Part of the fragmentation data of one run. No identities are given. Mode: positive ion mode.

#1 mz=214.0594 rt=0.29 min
#M/Z	Relative (%)
90.053	21
110.069	4
122.070	2
137.042	3
156.035	2
158.099	2
178.059	2
181.999	3
185.102	3
188.041	2
212.138	2
214.059	100

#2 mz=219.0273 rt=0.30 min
#M/Z	Relative (%)
84.041	15
84.084	13
85.024	8
90.054	13
102.053	13
102.072	10
116.067	10
120.067	15
129.103	10
130.086	38
143.089	10
147.072	9
147.113	31
148.061	30
157.065	11
158.094	10
175.118	9
200.103	43
200.139	14
201.088	100
202.090	10
219.026	51

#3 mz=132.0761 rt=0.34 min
#M/Z	Relative (%)
86.094	42
87.024	3
90.054	13
132.076	100

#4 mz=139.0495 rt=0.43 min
#M/Z	Relative (%)
93.042	1
95.057	3
98.975	1
102.965	2
116.982	1
121.038	16
122.046	1
137.036	2
139.050	100

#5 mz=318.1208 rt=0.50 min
#M/Z	Relative (%)
110.069	6
132.102	22
136.076	39
137.045	100
138.048	6
147.114	8
153.039	8
155.125	6
165.053	41
182.082	87
184.087	6
187.063	5
187.104	5
189.122	16
197.137	5
204.134	7
229.129	5
237.916	5
277.090	5
281.061	5
302.130	5
316.156	8

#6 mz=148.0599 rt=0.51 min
#M/Z	Relative (%)
81.871	6
84.041	52
84.078	58
84.955	7
101.099	6
102.052	32
102.092	12
102.973	4
104.057	11
119.043	8
120.082	6
129.925	4
130.048	89
130.085	26
131.028	4
131.055	12
148.059	100

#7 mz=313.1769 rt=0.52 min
#M/Z	Relative (%)
86.094	23
119.046	5
123.042	8
132.076	5
132.101	70
136.075	28
137.078	10
147.044	6
165.055	29
166.059	6
182.081	100
183.086	10
228.066	6
247.238	7
250.111	7
265.257	8
276.087	16
278.102	4
294.101	26
296.114	5
311.301	9

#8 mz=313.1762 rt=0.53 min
#M/Z	Relative (%)
86.096	15
111.079	4
119.052	5
123.042	5
132.101	86
133.106	4
136.074	27
137.054	5
147.043	8
149.015	5
165.055	24
175.115	4
182.082	100
183.089	8
248.096	6
276.092	11
294.103	18
311.295	6

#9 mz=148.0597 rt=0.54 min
#M/Z	Relative (%)
84.043	51
84.080	47
84.958	12
85.046	15
93.066	6
102.052	40
103.874	6
104.054	27
111.903	11
111.946	7
119.047	23
120.046	9
120.080	25
129.975	8
130.050	72
130.088	41
130.962	9
131.033	5
131.953	8
148.059	100

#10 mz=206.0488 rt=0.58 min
#M/Z	Relative (%)
84.081	11
102.036	52
113.067	25
116.015	13
119.939	10
121.966	12
123.965	39
132.067	13
132.108	15
132.956	8
133.034	13
136.071	12
142.030	38
142.955	11
144.980	8
150.058	14
158.997	9
159.058	9
159.111	14
183.028	15
189.020	12
206.051	100

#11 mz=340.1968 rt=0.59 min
#M/Z	Relative (%)
86.094	24
129.106	8
132.102	100
152.962	6
160.001	8
160.099	7
161.028	6
165.053	7
175.087	6
175.112	7
186.077	6
190.066	6
195.085	7
207.073	12
208.070	10
227.017	7
227.110	6
245.025	7
279.089	8
329.187	9
331.224	7
338.182	19

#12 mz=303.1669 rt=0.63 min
#M/Z	Relative (%)
83.016	13
86.096	15
116.073	15
126.080	11
132.100	100
148.052	11
151.106	10
168.081	14
171.047	10
175.044	9
184.049	10
187.081	9
187.106	10
188.063	10
199.044	15
205.087	16
230.996	10
239.133	10
241.021	9
277.050	10
284.128	11
303.170	18

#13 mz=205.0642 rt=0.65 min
#M/Z	Relative (%)
87.097	6
102.034	22
102.051	14
103.018	5
110.069	5
124.037	5
127.044	6
129.079	6
130.029	8
130.079	5
131.960	4
138.057	10
140.106	4
148.064	6
158.116	9
162.976	5
177.012	7
181.001	4
181.984	7
186.078	4
195.015	6
205.065	100

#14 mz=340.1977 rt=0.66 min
#M/Z	Relative (%)
86.095	52
87.098	15
132.100	100
133.109	8
141.103	15
156.074	8
158.067	7
159.001	9
161.096	9
162.088	9
175.094	9
176.026	8
177.119	8
227.103	19
234.987	9
247.050	9
248.168	9
282.944	8
313.203	16
320.118	10
331.223	11
338.137	19

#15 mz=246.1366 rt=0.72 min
#M/Z	Relative (%)
84.078	15
86.095	26
98.977	12
116.989	11
122.104	10
125.919	10
128.075	11
129.065	29
129.094	17
131.053	15
158.013	13
182.022	10
182.123	10
183.117	11
198.062	13
200.127	42
211.109	11
216.143	10
227.105	13
227.163	12
228.080	20
246.136	100

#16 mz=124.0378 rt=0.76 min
#M/Z	Relative (%)
84.951	10
98.972	8
124.037	100

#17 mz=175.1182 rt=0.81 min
#M/Z	Relative (%)
86.092	12
87.044	7
95.014	7
97.097	11
98.974	15
114.858	6
116.985	7
129.100	31
129.995	6
130.108	7
132.958	15
139.046	6
140.015	6
142.954	9
150.971	12
155.934	6
155.970	23
159.077	10
164.031	6
165.115	6
173.118	8
175.118	100

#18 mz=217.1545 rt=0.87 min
#M/Z	Relative (%)
84.077	22
87.050	12
112.041	16
118.086	10
120.085	21
129.101	27
130.084	20
132.955	13
143.121	25
150.969	15
155.975	15
157.136	26
159.083	14
159.114	19
164.101	17
172.117	11
173.984	28
177.006	13
187.130	11
192.976	28
199.049	12
217.158	100

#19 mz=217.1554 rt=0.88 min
#M/Z	Relative (%)
86.094	11
98.973	10
111.982	8
118.083	20
125.988	7
129.101	14
130.086	11
131.094	8
133.009	7
143.119	13
147.107	7
155.974	15
173.985	17
177.005	7
181.127	9
187.110	7
188.105	10
195.021	7
199.112	17
200.132	14
205.130	10
217.156	100

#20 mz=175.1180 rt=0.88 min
#M/Z	Relative (%)
84.083	9
84.959	9
86.006	10
86.053	13
86.096	14
110.069	8
115.035	9
118.091	14
130.028	10
130.048	11
130.091	19
132.099	16
132.960	36
147.116	8
150.966	34
155.974	14
156.064	10
156.978	12
158.082	17
159.115	8
173.114	8
175.117	100

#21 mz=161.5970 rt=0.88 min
#M/Z	Relative (%)
77.058	7
84.079	5
91.056	9
98.977	24
103.055	12
106.023	13
116.067	22
116.984	9
120.080	100
125.089	10
134.999	12
136.952	13
138.986	6
142.999	5
144.975	5
149.969	10
152.058	4
153.082	24
154.094	12

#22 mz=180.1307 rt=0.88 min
#M/Z	Relative (%)
81.065	10
84.079	52
85.961	14
86.094	100
112.084	12
114.973	11
124.042	10
129.100	36
130.082	14
135.070	15
140.104	10
144.979	17
147.114	21
149.028	12
151.938	12
152.013	9
158.099	10
158.977	18
161.066	9
173.993	10
175.114	15
180.134	55

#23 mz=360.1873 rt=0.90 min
#M/Z	Relative (%)
86.095	46
102.055	35
116.066	29
147.110	30
157.061	54
158.091	27
166.090	50
169.959	29
181.072	28
191.021	26
198.087	31
226.080	34
230.843	33
244.095	27
284.069	33
284.137	35
285.114	27
321.231	28
331.217	42
343.164	59
358.687	40
360.187	100

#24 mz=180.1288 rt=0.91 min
#M/Z	Relative (%)
84.079	15
86.094	100
108.999	16
116.069	20
130.062	17
130.088	30
131.003	10
132.078	17
136.077	11
138.996	11
144.084	11
147.055	12
147.082	10
150.020	10
157.133	25
160.953	13
162.992	14
163.069	11
170.058	12
174.054	11
175.120	80
176.022	12

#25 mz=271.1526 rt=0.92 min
#M/Z	Relative (%)
84.044	9
85.030	9
86.094	8
113.963	8
127.085	16
136.061	13
137.044	13
138.051	12
140.028	7
159.058	8
161.011	7
166.990	9
187.950	7
188.121	7
196.101	8
199.111	14
217.030	8
223.110	15
229.943	9
250.127	8
262.132	8
271.155	100

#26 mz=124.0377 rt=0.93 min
#M/Z	Relative (%)
84.078	4
84.962	6
106.004	6
107.069	5
124.038	100

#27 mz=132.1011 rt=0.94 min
#M/Z	Relative (%)
84.078	7
84.958	19
86.095	100
87.099	7
88.037	6
132.100	99

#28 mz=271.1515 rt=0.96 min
#M/Z	Relative (%)
84.080	26
100.911	11
108.042	11
127.086	18
129.101	10
130.088	15
137.034	19
138.045	18
140.072	20
143.016	10
147.112	12
154.060	11
156.078	10
158.146	11
173.094	13
175.070	10
217.070	11
228.034	10
244.163	14
249.061	10
255.137	22
271.153	100

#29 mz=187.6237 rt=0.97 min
#M/Z	Relative (%)
84.078	49
86.094	95
100.993	9
104.051	13
118.084	9
127.073	9
129.101	35
130.085	70
142.956	9
143.116	100
144.123	19
147.113	33
158.102	9
159.113	63
160.974	9
164.103	10
166.022	12
171.111	37
175.119	11
178.124	11
186.062	12
186.123	12

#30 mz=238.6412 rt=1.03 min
#M/Z	Relative (%)
84.040	23
84.080	43
89.058	14
115.086	14
119.046	14
123.045	28
136.077	100
147.107	16
155.112	12
165.055	63
166.054	12
173.129	43
177.109	17
182.082	32
191.031	12
193.097	26
195.011	24
197.131	12
203.021	15
221.116	13
228.155	13
234.083	12

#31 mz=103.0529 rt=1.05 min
#M/Z	Relative (%)
77.036	3
79.013	1
84.957	15
88.019	2
95.046	9
103.052	100

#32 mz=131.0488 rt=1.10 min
#M/Z	Relative (%)
84.958	17
85.963	5
86.095	43
88.949	8
103.052	100
111.981	5
112.078	6
116.984	4
119.016	5
131.049	41

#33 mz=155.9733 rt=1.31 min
#M/Z	Relative (%)
74.930	10
97.099	21
98.963	20
108.987	23
111.979	22
112.983	12
122.065	16
125.069	18
127.111	14
128.013	14
129.993	24
132.007	26
132.959	100
137.066	18
140.951	22
142.937	17
142.956	14
150.968	89
153.018	24
155.974	75

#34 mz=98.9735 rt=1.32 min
#M/Z	Relative (%)
98.020	6
98.059	8
98.511	13
98.974	100

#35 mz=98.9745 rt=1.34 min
#M/Z	Relative (%)
94.005	14
98.974	100

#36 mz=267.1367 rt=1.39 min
#M/Z	Relative (%)
84.070	6
102.047	7
116.069	8
117.055	6
120.079	100
121.084	11
130.098	6
132.960	6
135.023	6
140.080	11
152.055	72
168.926	9
174.058	7
178.135	6
189.127	11
206.014	6
213.102	6
223.964	6
237.038	6
243.109	6
249.957	6
256.078	6

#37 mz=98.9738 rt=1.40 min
#M/Z	Relative (%)
80.947	8
80.990	6
98.974	100

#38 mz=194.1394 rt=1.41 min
#M/Z	Relative (%)
81.067	19
84.076	23
86.094	100
117.067	26
123.011	18
130.087	30
131.974	19
134.999	24
135.045	39
147.115	25
150.966	30
151.947	25
171.957	24
171.987	26
175.123	46
176.061	20
177.006	30
182.048	29
182.997	23
183.125	18
186.113	21
192.128	19

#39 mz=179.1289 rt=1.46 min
#M/Z	Relative (%)
84.077	14
85.081	8
86.094	100
87.096	7
93.040	8
101.102	12
110.070	7
110.974	8
116.070	12
119.047	13
122.015	12
132.108	12
136.073	7
137.030	9
139.959	8
147.114	36
150.011	9
152.967	9
161.137	10
168.021	7
175.074	9
179.129	64

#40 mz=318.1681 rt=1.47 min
#M/Z	Relative (%)
86.093	32
115.099	21
118.085	52
127.088	21
129.100	42
130.083	52
136.076	19
155.082	23
173.094	34
173.131	29
184.117	16
201.089	47
201.123	41
228.140	20
229.119	51
247.134	16
283.024	21
295.888	21
300.153	42
301.158	15
316.185	23
318.169	100

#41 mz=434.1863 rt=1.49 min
#M/Z	Relative (%)
147.075	7
147.115	9
175.123	8
181.058	7
189.122	8
211.097	6
217.081	7
257.111	6
260.090	7
276.042	6
292.124	6
302.102	6
313.101	6
323.156	6
345.679	7
375.152	6
392.178	7
416.180	6
417.165	6
431.715	6
432.235	14
434.191	100

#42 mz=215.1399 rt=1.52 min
#M/Z	Relative (%)
84.964	8
86.093	19
110.069	9
116.068	78
129.103	26
132.958	39
140.041	7
142.953	11
147.115	8
150.969	16
156.079	8
167.969	8
169.059	7
173.986	18
187.110	8
191.970	33
191.995	8
198.077	22
198.113	24
199.124	7
209.982	23
215.140	100

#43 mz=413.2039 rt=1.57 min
#M/Z	Relative (%)
126.054	7
144.063	4
186.077	8
187.108	100
188.113	6
199.108	15
204.087	19
227.104	10
250.129	18
413.206	60

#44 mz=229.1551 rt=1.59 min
#M/Z	Relative (%)
86.079	3
86.094	7
116.071	4
120.078	7
129.100	3
131.087	3
147.109	6
158.093	4
163.083	3
170.090	3
175.120	4
183.112	5
183.151	4
187.112	4
193.137	3
206.130	4
207.092	3
207.140	3
210.800	3
213.109	10
216.054	5
229.156	100

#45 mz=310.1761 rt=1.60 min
#M/Z	Relative (%)
86.095	23
104.052	10
120.079	15
129.101	26
130.085	28
167.122	14
175.118	20
182.082	15
193.095	15
195.108	8
213.124	47
214.128	21
236.149	9
269.032	9
269.155	10
275.173	10
299.079	8
299.672	11
300.161	9
301.169	10
308.159	10
310.179	100

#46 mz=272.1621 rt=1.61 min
#M/Z	Relative (%)
84.042	21
84.079	59
86.095	27
99.053	7
116.068	13
127.085	71
129.100	13
155.081	57
156.085	13
158.091	21
159.077	7
159.094	9
173.088	14
175.118	61
176.098	8
183.151	9
186.076	7
215.138	39
241.162	9
250.178	14
264.147	32
272.164	100

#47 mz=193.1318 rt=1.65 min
#M/Z	Relative (%)
86.095	100
87.089	4
89.060	5
111.054	4
115.084	6
116.069	13
129.099	5
130.099	8
131.003	4
135.043	16
137.089	5
142.956	5
148.989	7
158.012	5
159.092	4
167.121	5
169.136	5
171.107	6
173.943	6
175.120	53
188.057	5
193.129	30

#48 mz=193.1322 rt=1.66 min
#M/Z	Relative (%)
84.079	7
86.094	100
135.044	12
144.082	4
158.092	6
175.118	57
193.132	42

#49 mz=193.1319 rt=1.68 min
#M/Z	Relative (%)
84.083	5
86.070	9
86.094	100
87.096	6
106.970	8
110.069	6
116.071	9
120.079	5
130.094	9
135.042	7
140.086	8
147.110	5
151.951	8
158.091	9
164.980	6
174.023	9
175.119	43
176.123	10
186.125	6
191.041	6
191.115	7
193.135	45

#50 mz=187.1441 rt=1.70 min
#M/Z	Relative (%)
84.077	28
86.095	100
88.035	5
101.107	5
107.048	5
109.989	5
116.985	14
126.056	6
129.103	26
130.085	29
131.094	5
140.076	7
143.118	9
144.067	11
147.112	38
158.011	7
163.016	21
164.028	9
170.079	5
175.118	7
179.132	6
187.145	58

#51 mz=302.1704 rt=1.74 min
#M/Z	Relative (%)
84.043	10
84.079	17
86.095	31
127.084	11
132.103	17
143.118	11
147.110	10
155.079	11
157.098	9
157.135	14
172.072	16
185.092	31
185.129	12
187.073	10
187.146	19
201.124	13
215.140	34
244.169	9
286.142	19
294.161	10
300.192	10
302.173	100

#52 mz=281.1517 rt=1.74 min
#M/Z	Relative (%)
84.045	7
86.095	13
118.088	6
119.049	12
120.081	19
133.062	7
136.074	100
147.112	14
157.094	6
175.117	14
182.082	9
183.081	5
187.143	5
201.121	14
235.116	6
244.164	6
258.153	5
264.120	8
270.128	6
272.143	6
276.165	10
281.150	88

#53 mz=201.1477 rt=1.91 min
#M/Z	Relative (%)
86.095	100
116.070	7
130.096	8
156.114	8
158.093	5
175.119	41
201.149	72

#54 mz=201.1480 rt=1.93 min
#M/Z	Relative (%)
86.058	4
86.095	100
87.097	6
112.084	4
158.093	7
175.119	51
199.181	8
201.148	65

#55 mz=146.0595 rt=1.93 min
#M/Z	Relative (%)
91.051	2
117.053	6
118.064	46
121.965	8
123.962	9
146.059	100

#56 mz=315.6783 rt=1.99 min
#M/Z	Relative (%)
84.077	15
86.094	92
116.068	29
126.054	17
127.087	15
129.102	50
130.087	34
132.103	34
141.063	15
143.117	27
147.110	22
155.080	31
171.113	27
173.130	45
175.119	33
183.149	16
187.069	16
189.087	33
189.123	36
201.125	35
217.084	51
315.679	100

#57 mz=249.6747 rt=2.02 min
#M/Z	Relative (%)
86.095	100
158.090	5
175.119	48
199.181	73
200.183	8
227.175	29

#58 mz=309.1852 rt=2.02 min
#M/Z	Relative (%)
86.094	100
87.098	7
102.054	6
116.068	6
120.079	11
129.100	10
130.093	5
147.113	8
155.118	4
158.090	6
173.129	20
174.133	4
175.119	20
187.142	14
201.123	15
215.140	20
216.141	6
227.105	5
287.131	7
300.182	18
304.163	15
309.186	50

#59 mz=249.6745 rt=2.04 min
#M/Z	Relative (%)
86.094	96
87.098	7
158.093	6
175.119	36
199.181	100
200.184	12
227.176	38
228.180	6

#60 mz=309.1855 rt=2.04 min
#M/Z	Relative (%)
84.080	9
86.095	100
87.099	10
116.069	6
120.080	18
129.101	7
136.076	10
147.113	8
158.095	8
173.128	14
175.120	19
187.144	17
191.114	6
197.130	10
201.122	15
215.139	27
219.111	7
269.122	7
300.177	12
300.682	9
304.160	10
309.185	74

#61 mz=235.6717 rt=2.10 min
#M/Z	Relative (%)
84.079	10
86.094	100
87.098	6
101.108	6
129.101	17
130.087	8
147.112	41
199.182	77
200.183	7
211.150	5
226.155	14
227.177	28
228.176	5

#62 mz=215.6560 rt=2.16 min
#M/Z	Relative (%)
84.079	25
86.095	100
87.097	8
94.069	4
107.910	5
116.065	5
119.047	4
129.100	15
130.085	31
131.949	5
143.115	29
147.111	48
148.117	4
169.168	6
170.113	5
191.972	15
193.095	4
197.133	4
205.808	4
207.119	7
209.984	6
214.139	7

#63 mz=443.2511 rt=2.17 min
#M/Z	Relative (%)
86.094	47
116.069	20
120.079	15
129.104	28
130.048	13
136.074	19
147.113	17
175.118	14
183.114	13
183.148	15
187.108	26
215.143	33
217.120	25
227.098	27
229.119	16
229.154	58
231.097	14
327.206	18
328.193	20
427.221	14
441.239	38
443.252	100

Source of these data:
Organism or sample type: Mus musculus
Instrument: maXis
Preparation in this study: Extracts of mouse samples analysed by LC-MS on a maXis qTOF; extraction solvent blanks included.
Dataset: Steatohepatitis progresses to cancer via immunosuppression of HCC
